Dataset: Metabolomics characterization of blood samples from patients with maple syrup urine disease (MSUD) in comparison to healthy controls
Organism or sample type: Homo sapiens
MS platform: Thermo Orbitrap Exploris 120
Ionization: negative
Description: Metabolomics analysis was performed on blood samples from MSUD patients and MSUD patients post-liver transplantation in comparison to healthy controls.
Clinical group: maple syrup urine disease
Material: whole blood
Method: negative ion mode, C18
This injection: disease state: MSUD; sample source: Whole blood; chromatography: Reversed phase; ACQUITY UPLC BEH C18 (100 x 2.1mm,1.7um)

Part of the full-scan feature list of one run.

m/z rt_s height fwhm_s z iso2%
158.939 13 5.3e5 5 - -
117.929 13 3.2e5 3 - -
75.009 13 1.7e5 4 - -
120.032 13 4.2e5 8 - -
118.927 13 9.0e4 22 - -
100.934 14 2.4e5 2 - -
135.043 14 1.2e5 1 - -
141.017 14 5.3e5 9 - -
160.936 15 5.6e5 11 - -
117.929 15 3.1e5 1 - -
89.024 15 2.4e5 2 - -
80.917 15 7.7e5 2 - -
78.919 15 7.1e5 2 - -
160.038 15 2.1e5 1 - -
93.021 15 2.0e5 4 - -
89.024 16 2.5e5 1 - -
78.919 16 7.4e5 4 - -
220.960 16 4.1e5 16 - -
158.939 17 5.6e5 2 - -
176.950 17 1.3e5 3 - -
80.002 17 7.4e4 18 - -
160.038 17 1.8e5 2 - -
207.942 18 9.7e4 6 - -
100.934 20 2.7e5 1 - -
89.024 20 2.6e5 4 - -
78.919 20 7.3e5 2 - -
176.950 20 1.3e5 1 - -
80.917 20 7.3e5 2 - -
207.942 20 9.0e4 5 - -
216.854 21 5.1e5 6 - -
176.950 21 1.5e5 5 - -
160.038 22 1.9e5 2 - -
235.967 22 4.6e4 5 - -
80.917 23 7.3e5 1 - -
144.923 23 1.1e5 5 - -
220.960 23 4.0e5 3 - -
174.955 23 3.4e5 2 - -
176.970 23 1.7e5 3 - -
100.934 24 2.8e5 5 - -
608.584 24 5.7e4 2 2 -
217.854 24 5.9e5 2 1 -
321.870 24 4.3e5 1 - -
214.859 24 3.1e5 1 - -
395.906 24 2.0e5 1 - -
218.852 24 1.6e5 2 - -
381.891 24 1.5e5 1 - -
194.906 24 1.4e5 1 - -
661.866 24 1.1e5 2 - -
316.779 24 1.0e5 1 - -
587.829 24 8.4e4 1 - -
419.988 25 7.3e5 1 1 -
446.792 25 1.6e5 1 - -
114.934 25 1.6e5 7 - -
660.868 25 1.0e5 1 - -
436.920 25 1.0e5 1 - -
218.006 25 7.5e4 1 - -
188.972 25 6.7e4 1 - -
292.912 25 5.2e4 2 - -
552.893 25 4.7e4 1 - -
302.052 25 5.6e5 2 1 -
320.872 25 3.8e5 2 - -
586.022 25 3.3e5 2 1 -
380.893 25 3.2e5 2 - -
394.909 25 2.8e5 2 - -
184.985 25 2.6e5 1 - -
235.979 25 2.1e5 2 - -
420.904 25 1.9e5 1 - -
156.945 25 1.6e5 2 - -
143.916 25 1.5e5 2 - -
322.867 25 1.5e5 2 - -
344.918 25 1.3e5 2 - -
463.942 25 1.3e5 2 - -
344.872 25 1.2e5 1 - -
240.052 25 7.3e4 1 - -
465.937 25 5.8e4 1 - -
454.930 25 5.3e4 2 - -
246.942 25 4.3e5 1 - -
286.934 25 2.9e5 2 - -
326.922 25 2.9e5 2 - -
488.045 25 1.3e5 1 - -
382.888 25 1.2e5 2 - -
290.945 25 1.1e5 2 - -
329.930 25 9.1e4 2 - -
642.895 25 8.3e4 1 - -
270.986 25 8.2e4 2 - -
183.996 25 6.3e4 2 - -
626.930 25 4.7e4 2 - -
450.945 25 5.7e5 1 - -
368.999 25 4.8e5 2 1 -
173.009 25 4.1e5 1 - -
557.043 25 4.1e5 2 1 -
345.003 25 4.0e5 3 1 -
225.125 25 3.9e5 22 - -
432.934 25 3.9e5 1 - -
330.034 25 3.6e5 2 - -
226.996 25 2.6e5 2 - -
422.088 25 2.4e5 2 - -
285.911 25 2.3e5 2 1 -
374.943 25 2.2e5 2 - -
459.066 25 2.0e5 1 - -
